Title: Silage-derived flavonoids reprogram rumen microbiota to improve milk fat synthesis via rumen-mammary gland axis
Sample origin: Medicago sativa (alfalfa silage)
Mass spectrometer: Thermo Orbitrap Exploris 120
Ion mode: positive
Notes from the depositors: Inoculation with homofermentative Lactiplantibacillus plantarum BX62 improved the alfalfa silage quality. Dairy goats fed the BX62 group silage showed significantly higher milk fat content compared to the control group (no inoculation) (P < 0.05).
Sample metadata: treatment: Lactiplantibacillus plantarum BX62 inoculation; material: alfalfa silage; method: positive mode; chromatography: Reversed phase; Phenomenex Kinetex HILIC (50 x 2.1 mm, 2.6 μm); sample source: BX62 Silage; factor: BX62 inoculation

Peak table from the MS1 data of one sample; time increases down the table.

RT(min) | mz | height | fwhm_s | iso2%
2.52 | 207.029 | 1.3e6 | 6 | -
2.52 | 283.068 | 1.3e6 | 12 | -
2.53 | 170.060 | 5.6e6 | 11 | -
2.53 | 455.117 | 3.1e6 | 3 | -
2.53 | 203.032 | 2.1e6 | 5 | -
2.53 | 278.011 | 1.6e6 | 5 | -
2.53 | 319.151 | 1.5e6 | 16 | -
2.53 | 319.038 | 1.3e6 | 4 | -
2.53 | 503.215 | 1.3e6 | 7 | -
2.53 | 215.082 | 8.4e6 | 13 | -
2.53 | 324.106 | 4.1e6 | 4 | -
2.53 | 302.124 | 1.9e6 | 4 | -
2.53 | 425.276 | 1.3e6 | 4 | -
2.53 | 240.084 | 1.3e6 | 18 | -
2.54 | 423.129 | 3.8e6 | 4 | -
2.54 | 291.087 | 2.7e6 | 4 | -
2.55 | 192.066 | 1.7e6 | 5 | -
2.55 | 273.181 | 4.5e6 | 4 | -
2.55 | 89.507 | 3.7e6 | 73 | -
2.55 | 627.231 | 1.5e6 | 5 | -
2.55 | 262.166 | 1.3e6 | 7 | -
2.56 | 289.112 | 2.2e6 | 4 | -
2.57 | 561.253 | 8.8e6 | 4 | 7
2.57 | 209.154 | 6.4e6 | 9 | -
2.57 | 556.297 | 6.4e6 | 4 | 6
2.57 | 342.239 | 2.8e6 | 6 | -
2.57 | 543.169 | 2.7e6 | 3 | -
2.57 | 521.187 | 2.5e6 | 3 | -
2.57 | 405.106 | 1.8e6 | 4 | -
2.57 | 298.097 | 1.7e6 | 4 | -
2.57 | 138.055 | 1.7e6 | 3 | -
2.57 | 317.113 | 1.3e6 | 6 | -
2.57 | 263.139 | 7.1e6 | 4 | -
2.57 | 306.191 | 2.5e6 | 5 | -
2.57 | 408.225 | 2.2e6 | 4 | -
2.57 | 463.157 | 1.4e6 | 3 | -
2.57 | 270.145 | 1.2e6 | 9 | -
2.58 | 227.104 | 1.6e6 | 3 | -
2.59 | 265.116 | 4.7e6 | 11 | -
2.59 | 215.125 | 2.8e6 | 5 | -
